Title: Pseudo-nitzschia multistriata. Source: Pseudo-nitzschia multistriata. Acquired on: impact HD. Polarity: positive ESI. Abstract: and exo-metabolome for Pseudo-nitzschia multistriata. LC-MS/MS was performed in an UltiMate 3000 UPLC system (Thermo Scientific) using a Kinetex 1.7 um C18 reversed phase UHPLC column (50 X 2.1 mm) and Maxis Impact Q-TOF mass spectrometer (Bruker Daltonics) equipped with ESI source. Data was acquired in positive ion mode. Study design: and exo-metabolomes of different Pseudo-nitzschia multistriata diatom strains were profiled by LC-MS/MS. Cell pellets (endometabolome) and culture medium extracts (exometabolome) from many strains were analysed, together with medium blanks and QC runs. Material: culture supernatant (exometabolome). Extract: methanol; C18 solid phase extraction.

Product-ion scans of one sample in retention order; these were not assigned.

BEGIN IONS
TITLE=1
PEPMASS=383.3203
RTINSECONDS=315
81.0244 13
95.0431 4
107.0094 5
107.0451 3
109.0609 4
121.0637 4
135.0811 4
145.0676 3
147.0844 3
149.0996 3
157.0696 8
247.2218 3
365.3078 4
383.3204 100
END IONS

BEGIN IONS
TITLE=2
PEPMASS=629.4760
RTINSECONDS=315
122.0586 13
133.0496 7
195.1112 6
266.1635 6
281.2290 8
283.2113 6
297.2240 9
407.3271 6
429.3109 86
430.3153 22
473.3388 16
626.4907 7
627.4692 16
629.4752 100
END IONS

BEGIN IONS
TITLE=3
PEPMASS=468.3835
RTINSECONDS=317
89.0165 16
95.0436 6
109.0596 6
123.0435 5
124.0481 12
133.0495 34
134.0517 6
178.0856 7
283.1565 13
385.1713 19
385.2827 100
386.2870 36
387.2820 9
451.3511 7
END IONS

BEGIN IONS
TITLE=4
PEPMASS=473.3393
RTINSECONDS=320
174.9935 1
251.0272 33
252.0294 4
283.2440 1
307.0942 28
308.0966 5
331.1808 4
363.1613 21
364.1628 4
419.2231 2
471.3235 3
473.3397 100
END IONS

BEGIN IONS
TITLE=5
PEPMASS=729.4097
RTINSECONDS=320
649.4506 100
650.4532 35
651.4569 7
END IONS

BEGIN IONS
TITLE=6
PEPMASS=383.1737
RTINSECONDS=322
109.0242 7
124.0497 4
133.0642 3
137.0584 3
139.0453 3
142.9048 81
144.8960 3
303.2115 8
383.1740 100
END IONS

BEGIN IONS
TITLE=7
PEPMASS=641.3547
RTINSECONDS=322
561.3951 100
562.3984 35
563.3993 7
638.5023 11
639.5099 5
END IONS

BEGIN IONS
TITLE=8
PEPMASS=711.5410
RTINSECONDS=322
124.0490 1
133.0503 1
209.0915 1
231.1521 1
237.0913 2
275.1834 1
299.2065 1
300.2104 2
415.2591 1
647.5231 1
708.5460 2
709.4545 1
709.5593 13
711.5406 100
END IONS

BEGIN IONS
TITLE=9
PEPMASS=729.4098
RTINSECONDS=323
325.2599 7
649.4507 100
650.4550 34
651.4551 8
726.5638 5
727.5159 75
END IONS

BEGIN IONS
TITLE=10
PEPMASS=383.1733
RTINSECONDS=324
123.0438 4
124.0495 4
142.9047 80
144.9028 6
160.9180 7
303.2110 8
383.1745 100
END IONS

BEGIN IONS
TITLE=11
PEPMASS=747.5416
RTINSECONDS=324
133.0496 3
281.2303 8
297.2280 5
309.2672 4
325.2586 7
383.1736 2
551.3282 2
649.4436 3
709.5638 7
710.5722 4
743.5579 3
744.5659 12
745.5311 19
747.5397 100
END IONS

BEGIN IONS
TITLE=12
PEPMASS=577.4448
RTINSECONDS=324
117.0167 84
123.0787 39
124.0488 39
133.0533 26
149.0986 27
175.0818 43
193.0960 54
205.0962 100
221.0934 65
299.2406 27
574.4449 36
575.4214 50
575.4634 49
577.4411 85
END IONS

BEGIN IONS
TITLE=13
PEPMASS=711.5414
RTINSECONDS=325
221.0928 6
321.1929 6
709.5610 100
END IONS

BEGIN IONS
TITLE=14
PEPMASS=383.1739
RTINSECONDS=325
95.0437 4
121.0638 7
123.0428 4
142.9048 86
144.9006 4
160.9160 4
303.2104 5
383.1735 100
END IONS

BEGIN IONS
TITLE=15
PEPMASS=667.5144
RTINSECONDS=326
209.0919 1
237.0916 3
293.1589 1
299.2068 1
371.2274 1
413.3150 1
495.2605 1
496.2647 2
552.3306 2
553.3352 1
608.3896 1
664.5204 5
665.5305 6
667.5132 100
END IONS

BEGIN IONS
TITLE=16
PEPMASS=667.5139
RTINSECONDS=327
371.2292 2
372.2302 1
495.2627 1
496.2639 2
552.3315 1
664.5222 2
665.5333 18
667.5137 100
END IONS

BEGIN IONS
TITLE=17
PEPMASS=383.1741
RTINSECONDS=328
124.0503 3
142.9041 62
144.9046 3
149.0635 3
160.9179 5
173.1054 3
303.2107 6
383.1736 100
END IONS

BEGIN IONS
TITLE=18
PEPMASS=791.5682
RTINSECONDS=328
124.0502 3
125.0574 1
281.2310 2
309.2722 1
325.2588 5
326.2654 2
787.5983 2
788.5875 7
789.5526 29
791.5693 100
END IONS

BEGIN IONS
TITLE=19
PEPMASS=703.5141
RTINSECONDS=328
271.1754 4
281.2316 19
297.2253 22
309.2635 8
325.2604 23
620.4449 4
645.3799 28
646.3838 12
665.5344 30
666.5344 8
667.5356 5
700.5419 19
701.5032 56
703.5142 100
END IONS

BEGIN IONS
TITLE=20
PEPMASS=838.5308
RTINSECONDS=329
109.0613 21
111.0417 4
125.0593 8
139.0410 20
149.0999 25
151.1155 29
153.0591 5
167.1131 26
195.1116 100
196.1146 11
END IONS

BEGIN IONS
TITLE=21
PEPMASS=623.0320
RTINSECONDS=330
331.9391 8
351.9477 6
393.9608 14
413.9685 11
415.9647 12
455.9807 17
475.9896 19
477.9831 28
540.0034 85
541.0068 12
558.0153 26
620.4958 10
621.4974 5
623.0319 100
END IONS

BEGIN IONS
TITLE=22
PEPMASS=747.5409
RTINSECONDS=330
124.0500 1
283.2473 1
297.2263 2
311.2803 1
325.2602 2
341.2548 1
427.1968 1
463.2563 1
665.4718 1
709.5674 2
710.5651 1
744.5666 4
745.5303 11
747.5422 100
END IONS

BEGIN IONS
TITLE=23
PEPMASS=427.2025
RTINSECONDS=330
109.0256 1
124.0496 3
142.9049 21
160.9181 2
347.2396 4
385.1670 1
427.2021 100
END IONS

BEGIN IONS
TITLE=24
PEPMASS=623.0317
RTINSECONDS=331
289.9258 5
331.9391 10
351.9483 6
393.9604 18
413.9677 12
415.9632 11
455.9807 17
457.9771 5
475.9874 19
477.9835 32
540.0033 87
541.0047 9
558.0143 28
623.0312 100
END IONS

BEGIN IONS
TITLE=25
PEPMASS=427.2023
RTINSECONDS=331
123.0423 2
124.0517 3
142.9047 24
160.9175 2
347.2414 7
348.2452 2
427.2023 100
END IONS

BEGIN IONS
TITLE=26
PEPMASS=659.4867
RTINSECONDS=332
299.2053 100
300.2093 19
325.2604 24
326.2647 8
373.2492 11
439.1923 7
495.2615 16
551.3265 12
576.4167 8
621.5086 10
656.5173 34
657.4802 15
657.5178 19
659.4866 75
END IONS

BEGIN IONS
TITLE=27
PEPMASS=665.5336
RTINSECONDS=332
269.2281 6
281.2294 5
300.2097 6
439.1972 14
440.2000 5
495.2612 36
496.2661 13
551.3257 25
552.3279 8
607.3911 12
608.3932 5
663.4599 12
663.5110 10
665.5337 100
END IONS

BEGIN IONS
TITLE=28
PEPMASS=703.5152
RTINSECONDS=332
281.2277 3
283.2447 1
297.2248 2
309.2657 1
311.2788 3
325.2592 7
326.2640 1
463.2626 1
620.4367 2
665.5339 3
666.5380 1
700.5375 4
701.5049 6
703.5142 100
END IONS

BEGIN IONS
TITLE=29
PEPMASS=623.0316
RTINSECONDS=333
331.9393 10
351.9482 7
393.9600 18
413.9683 12
415.9633 11
455.9804 16
457.9771 5
475.9886 18
477.9832 32
540.0029 85
541.0064 10
558.0142 28
621.5049 12
623.0318 100
END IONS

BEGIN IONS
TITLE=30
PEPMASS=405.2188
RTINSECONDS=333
325.2561 100
326.2629 17
END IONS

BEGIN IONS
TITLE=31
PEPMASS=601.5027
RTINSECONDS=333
95.0430 6
124.0502 17
177.1342 5
215.1043 9
285.1898 6
299.2050 100
300.2074 14
309.2642 35
310.2667 9
325.2594 36
326.2643 10
327.2385 8
373.2446 7
599.4612 5
END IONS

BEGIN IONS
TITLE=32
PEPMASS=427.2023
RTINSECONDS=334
109.0606 1
123.0426 2
124.0485 4
142.9043 23
144.9040 2
160.9190 1
303.2153 1
347.2419 4
348.2438 2
427.2023 100
END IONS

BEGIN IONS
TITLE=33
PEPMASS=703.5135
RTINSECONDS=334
124.0495 2
281.2302 4
283.2447 3
297.2254 13
298.2290 2
311.2784 3
325.2595 11
341.2556 4
620.4412 4
665.5349 10
666.5339 3
700.5396 8
701.5030 31
703.5148 100
END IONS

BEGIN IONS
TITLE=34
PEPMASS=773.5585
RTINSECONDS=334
133.0498 2
279.2152 4
283.2444 5
284.2522 4
296.2768 2
297.2308 2
311.2794 2
325.2583 3
693.4802 2
716.4756 2
769.5829 6
770.5873 16
771.5856 14
773.5578 100
END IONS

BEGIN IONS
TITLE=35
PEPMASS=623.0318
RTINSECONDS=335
331.9399 11
351.9464 7
393.9606 20
413.9689 14
415.9644 13
455.9811 18
457.9777 5
475.9879 21
477.9842 33
540.0027 87
541.0057 10
558.0137 30
621.5071 18
623.0320 100
END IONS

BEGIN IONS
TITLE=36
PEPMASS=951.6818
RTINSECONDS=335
133.0481 3
175.0824 2
177.0829 1
275.1814 2
276.1849 1
283.2460 1
311.2767 1
312.2826 2
622.0240 1
947.7137 2
948.7099 3
949.6576 2
949.7275 2
951.6810 100
END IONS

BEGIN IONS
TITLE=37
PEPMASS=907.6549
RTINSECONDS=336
89.0166 1
133.0495 2
177.0847 1
275.1816 1
276.1863 1
283.2455 1
311.2788 1
312.2829 1
622.0277 1
903.6847 1
904.6939 2
905.6358 1
905.6796 1
907.6541 100
END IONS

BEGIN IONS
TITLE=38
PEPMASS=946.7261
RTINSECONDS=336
89.0157 22
111.0768 18
133.0507 89
175.0801 48
177.0834 32
231.1525 43
257.1668 18
275.1823 49
283.2444 100
284.2520 23
311.2782 70
312.2842 23
622.0264 18
946.7251 42
END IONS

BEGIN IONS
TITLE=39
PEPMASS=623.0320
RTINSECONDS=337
289.9255 6
331.9398 10
351.9471 7
393.9613 21
413.9681 13
415.9633 12
455.9803 18
475.9867 19
477.9834 38
540.0027 92
541.0053 11
558.0137 32
621.5068 39
623.0311 100
END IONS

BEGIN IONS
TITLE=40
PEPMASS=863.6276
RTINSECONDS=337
89.0145 1
133.0500 1
175.0817 1
176.0833 1
177.0839 1
231.1514 1
275.1819 1
311.2784 1
312.2791 1
369.2860 1
859.6550 1
860.6567 2
861.6160 1
863.6278 100
END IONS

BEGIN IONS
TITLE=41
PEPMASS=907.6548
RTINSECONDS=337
133.0286 1
133.0503 2
231.1521 1
283.2484 5
284.2490 2
311.2757 1
369.2841 1
403.2236 1
449.2437 1
622.0296 3
903.6824 4
904.6827 5
905.6846 3
907.6541 100
END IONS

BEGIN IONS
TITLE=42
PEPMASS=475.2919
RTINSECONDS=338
251.0263 100
252.0304 17
307.0935 100
308.0972 20
363.1603 80
364.1646 20
472.2364 14
473.2289 6
473.3385 5
END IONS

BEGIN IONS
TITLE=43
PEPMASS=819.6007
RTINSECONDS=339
133.0503 1
175.0834 1
369.2846 1
471.2323 1
472.2328 1
535.3227 1
815.6249 1
816.6326 2
817.5828 1
819.6005 100
END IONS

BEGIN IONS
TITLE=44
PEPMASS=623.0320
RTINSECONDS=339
289.9265 5
331.9386 8
351.9486 6
393.9603 18
413.9676 11
415.9632 10
455.9815 16
475.9883 16
477.9838 33
540.0030 90
541.0043 9
558.0143 30
621.5061 22
623.0322 100
END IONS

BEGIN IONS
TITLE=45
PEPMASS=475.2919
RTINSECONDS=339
142.9044 5
251.0266 92
252.0298 14
307.0932 100
308.0970 16
363.1609 76
364.1642 20
419.2274 5
472.2342 25
473.2309 18
473.3404 6
END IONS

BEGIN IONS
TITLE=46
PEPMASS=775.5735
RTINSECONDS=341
133.0510 1
175.1062 1
369.2852 2
463.2567 1
491.2942 1
599.4068 1
771.6057 1
772.6004 3
773.4253 1
773.6004 2
775.5734 100
END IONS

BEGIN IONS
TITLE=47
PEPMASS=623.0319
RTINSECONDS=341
289.9254 5
331.9397 9
351.9466 7
393.9601 16
413.9673 12
415.9634 11
455.9816 16
475.9875 18
477.9839 31
540.0031 86
541.0046 9
558.0134 27
621.5067 21
623.0322 100
END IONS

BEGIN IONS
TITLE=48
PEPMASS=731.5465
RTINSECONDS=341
133.0506 1
279.2119 1
281.2300 1
309.2634 1
325.2599 1
369.2851 4
370.2929 1
447.2636 2
729.5298 3
731.5464 100
END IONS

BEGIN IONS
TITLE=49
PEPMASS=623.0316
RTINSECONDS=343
289.9267 6
331.9399 11
351.9480 7
393.9612 19
413.9681 13
415.9636 11
455.9808 16
475.9881 19
477.9844 31
540.0032 82
541.0061 11
558.0134 29
621.5065 16
623.0325 100
END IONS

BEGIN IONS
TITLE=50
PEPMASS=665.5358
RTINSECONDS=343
175.0829 22
231.1521 14
283.2470 33
439.1956 42
440.1993 12
495.2622 100
496.2650 40
551.3262 67
552.3295 21
607.3950 33
608.3943 17
663.4576 11
663.5188 29
665.5335 98
END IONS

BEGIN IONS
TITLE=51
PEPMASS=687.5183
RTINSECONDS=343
279.2143 17
297.2235 7
309.2628 13
367.1783 7
369.2834 6
439.2992 4
525.3748 6
605.4255 5
684.5402 10
685.4342 9
685.5037 90
687.5172 100
END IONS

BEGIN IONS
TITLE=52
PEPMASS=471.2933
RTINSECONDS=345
85.0567 16
89.0155 100
107.0291 12
124.9530 10
133.0502 85
142.9038 28
151.0633 23
177.0837 23
195.0962 94
251.0253 23
307.0927 10
363.1623 9
391.2680 10
391.3325 34
END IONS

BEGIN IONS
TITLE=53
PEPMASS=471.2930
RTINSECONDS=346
85.0559 16
89.0160 87
107.0300 9
124.9531 6
133.0504 91
142.9049 17
151.0638 16
177.0835 25
195.0963 100
196.0992 9
251.0261 13
307.0941 12
391.3326 21
392.3365 9
END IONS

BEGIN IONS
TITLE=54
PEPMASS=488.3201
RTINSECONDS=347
89.0158 26
133.0507 32
151.0643 12
177.0828 7
195.0963 35
297.2617 18
303.2165 6
391.3315 29
392.3350 8
413.3145 100
END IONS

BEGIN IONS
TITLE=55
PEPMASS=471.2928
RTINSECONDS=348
85.0568 22
89.0159 95
107.0301 10
124.9533 11
133.0501 100
151.0646 21
177.0833 17
195.0964 82
196.1006 8
251.0260 15
307.0956 11
363.1634 7
391.3329 32
392.3367 9
END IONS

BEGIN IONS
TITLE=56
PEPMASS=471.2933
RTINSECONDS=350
71.0374 9
85.0566 21
89.0157 100
107.0298 13
124.9525 8
133.0503 94
134.0539 7
151.0638 20
177.0829 30
195.0955 72
251.0267 12
307.0953 12
391.3318 27
392.3338 7
END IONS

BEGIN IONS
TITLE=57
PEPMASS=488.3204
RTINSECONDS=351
85.0556 5
89.0155 18
133.0508 25
151.0638 5
177.0838 7
195.0957 26
303.2166 5
391.3325 18
392.3367 7
413.3151 100
END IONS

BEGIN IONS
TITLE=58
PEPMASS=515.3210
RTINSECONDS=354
71.0375 12
85.0566 17
89.0158 100
124.9532 17
133.0503 98
134.0538 11
142.9046 22
151.0629 11
177.0829 31
195.0965 14
239.1275 59
309.2636 18
395.3058 11
435.3611 23
END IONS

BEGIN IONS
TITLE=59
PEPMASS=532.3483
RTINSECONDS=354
89.0154 9
133.0504 15
177.0826 6
239.1269 10
363.1602 5
435.3605 12
457.3436 100
END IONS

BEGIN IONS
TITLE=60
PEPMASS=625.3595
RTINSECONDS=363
545.4002 100
546.4036 31
547.4072 5
622.0294 28
623.0329 7
END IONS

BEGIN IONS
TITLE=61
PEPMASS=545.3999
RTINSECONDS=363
123.0394 1
124.0493 1
197.0485 1
363.1610 1
543.3821 10
545.4009 100
END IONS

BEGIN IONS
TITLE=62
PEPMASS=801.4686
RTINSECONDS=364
721.5093 100
722.5139 40
723.5169 10
797.6146 6
798.6174 11
799.6199 4
END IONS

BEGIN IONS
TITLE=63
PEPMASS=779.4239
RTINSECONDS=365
133.0506 2
281.2291 2
309.2633 2
325.2617 1
411.2056 3
659.4700 2
677.4810 2
678.4857 3
679.4908 2
680.4918 2
775.5698 3
776.5775 8
777.5817 4
779.4237 100
END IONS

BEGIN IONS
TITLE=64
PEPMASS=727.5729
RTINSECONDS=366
255.2135 2
256.2161 1
257.2179 1
325.2585 1
633.4540 6
634.4602 1
649.4308 2
650.4387 1
685.4330 1
686.4383 1
725.5575 1
727.5727 100
END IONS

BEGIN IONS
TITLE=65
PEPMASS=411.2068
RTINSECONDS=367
124.0517 6
142.9044 62
144.9004 9
160.9185 4
411.2072 100
END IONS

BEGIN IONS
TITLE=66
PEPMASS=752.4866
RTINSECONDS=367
89.0159 12
133.0503 25
177.0829 11
285.2610 7
655.5004 8
672.5266 17
673.5322 6
677.4824 100
END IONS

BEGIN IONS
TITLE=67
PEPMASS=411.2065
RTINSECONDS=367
124.0500 5
142.9045 64
160.9186 3
331.2451 4
411.2068 100
END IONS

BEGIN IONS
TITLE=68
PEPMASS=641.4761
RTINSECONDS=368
89.0158 1
135.0833 1
268.2476 1
277.1976 1
296.2781 1
411.2036 1
439.2988 1
501.3684 1
502.3780 1
638.5057 1
639.3998 1
639.5194 14
641.4758 100
END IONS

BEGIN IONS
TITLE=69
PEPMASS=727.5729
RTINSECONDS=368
255.2125 2
256.2172 2
325.2589 3
411.2075 3
633.4545 29
634.4573 8
649.4320 3
685.4395 9
686.4401 5
693.5664 9
694.5702 3
724.5890 4
725.5807 10
727.5728 100
END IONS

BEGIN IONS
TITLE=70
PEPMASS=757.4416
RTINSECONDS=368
653.4937 4
667.5123 6
677.4836 100
678.4862 37
679.4912 12
681.5283 8
682.5273 4
753.5914 9
754.5895 32
755.5914 16
END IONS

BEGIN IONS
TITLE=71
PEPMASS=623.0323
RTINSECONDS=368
331.9388 14
393.9623 20
413.9700 13
415.9635 12
455.9795 17
475.9884 21
477.9830 35
540.0031 99
541.0061 10
545.3993 89
546.4043 17
558.0154 34
621.5083 27
623.0316 100
END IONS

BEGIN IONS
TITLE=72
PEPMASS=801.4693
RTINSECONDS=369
411.2069 16
412.2108 5
669.4918 12
670.4979 5
721.5098 100
722.5136 40
723.5150 10
797.6093 24
798.6152 30
799.6138 29
END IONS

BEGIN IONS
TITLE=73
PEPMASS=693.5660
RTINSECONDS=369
309.2638 4
310.2669 1
326.2638 1
690.5444 1
691.3703 8
691.5471 3
693.5665 100
END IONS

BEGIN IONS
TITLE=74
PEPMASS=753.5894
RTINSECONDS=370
241.1575 1
281.2315 4
282.2346 2
283.2386 2
322.2987 1
511.3577 1
611.4497 1
639.4799 1
653.4974 2
654.5043 1
667.5130 2
677.4844 4
751.5681 2
753.5887 100
END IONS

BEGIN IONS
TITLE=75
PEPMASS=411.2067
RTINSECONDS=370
124.0484 4
142.9048 64
175.0833 3
331.2451 5
411.2078 100
END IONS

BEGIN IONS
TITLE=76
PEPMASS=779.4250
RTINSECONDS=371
122.0579 4
133.0491 2
309.2615 2
325.2629 3
455.2366 2
663.5199 6
677.4883 3
678.4862 4
679.4861 4
699.4301 2
775.5692 6
776.5688 7
777.5753 8
779.4239 100
END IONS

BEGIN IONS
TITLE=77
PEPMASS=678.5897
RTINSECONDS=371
227.1775 12
255.2121 100
256.2162 16
END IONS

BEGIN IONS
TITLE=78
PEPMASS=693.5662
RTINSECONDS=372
237.0896 1
255.2122 1
297.2617 1
309.2649 5
310.2684 2
327.2665 1
399.2706 1
575.4609 1
690.5405 2
691.3709 10
691.5483 5
693.5666 100
END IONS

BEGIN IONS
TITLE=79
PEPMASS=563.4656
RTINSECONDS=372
153.0211 9
181.0219 6
191.0794 9
209.0925 100
210.0965 11
237.0905 61
238.0949 8
563.4629 24
END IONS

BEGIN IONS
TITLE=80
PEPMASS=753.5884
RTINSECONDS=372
213.1234 2
281.2294 4
309.2656 3
455.2340 2
597.4326 3
625.4658 5
639.4825 8
677.4822 7
693.5590 2
750.5942 4
751.4249 2
751.5029 2
751.5717 4
753.5881 100
END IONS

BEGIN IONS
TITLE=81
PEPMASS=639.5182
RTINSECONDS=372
123.0043 1
166.0666 1
296.2760 1
325.2613 1
455.2445 1
501.3666 1
559.4158 3
560.4236 1
601.4769 1
603.4985 3
604.4998 1
636.5170 3
637.5037 9
639.5181 100
END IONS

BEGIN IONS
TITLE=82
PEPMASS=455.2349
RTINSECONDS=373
142.9046 20
144.9010 2
160.9195 1
375.2741 4
455.2347 100
END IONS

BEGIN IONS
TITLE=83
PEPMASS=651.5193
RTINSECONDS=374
649.5390 100
651.5197 62
END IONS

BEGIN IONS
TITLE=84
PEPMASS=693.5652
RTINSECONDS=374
199.1070 1
270.2344 1
281.2288 2
297.2612 2
309.2639 6
310.2657 1
399.2595 1
523.2906 2
575.4620 1
579.3549 1
690.5312 3
691.3731 8
691.5533 14
693.5661 100
END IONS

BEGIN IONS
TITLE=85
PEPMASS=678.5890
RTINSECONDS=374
109.0603 7
133.0646 7
227.1795 13
255.2122 100
256.2178 16
353.2955 8
385.2856 29
467.2915 48
468.2978 15
495.2643 15
603.4413 9
607.3889 9
675.5126 15
676.5235 9
END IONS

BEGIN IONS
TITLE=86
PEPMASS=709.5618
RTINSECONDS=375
281.2306 2
282.2338 1
467.3279 1
537.4098 1
567.4235 1
609.4686 2
610.4758 1
623.4872 3
633.4550 2
637.5035 2
649.5388 1
707.5532 1
709.5609 100
END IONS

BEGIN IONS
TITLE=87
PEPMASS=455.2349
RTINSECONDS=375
142.9044 18
160.9198 1
375.2736 2
455.2351 100
END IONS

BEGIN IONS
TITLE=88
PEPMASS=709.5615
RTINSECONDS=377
255.2093 1
281.2304 2
282.2335 2
283.2360 1
467.3286 2
567.4184 1
595.4532 5
596.4570 1
609.4715 2
623.4904 1
633.4550 4
649.5396 2
707.5455 2
709.5609 100
END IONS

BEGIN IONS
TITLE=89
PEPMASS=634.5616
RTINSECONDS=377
227.1777 12
255.2117 100
256.2150 17
END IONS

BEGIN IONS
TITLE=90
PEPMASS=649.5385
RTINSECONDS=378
309.2644 3
310.2651 1
646.5150 1
647.3413 1
647.5208 2
649.5379 100
END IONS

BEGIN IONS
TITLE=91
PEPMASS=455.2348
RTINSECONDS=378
142.9047 18
160.9189 1
375.2758 4
376.2760 1
455.2356 100
END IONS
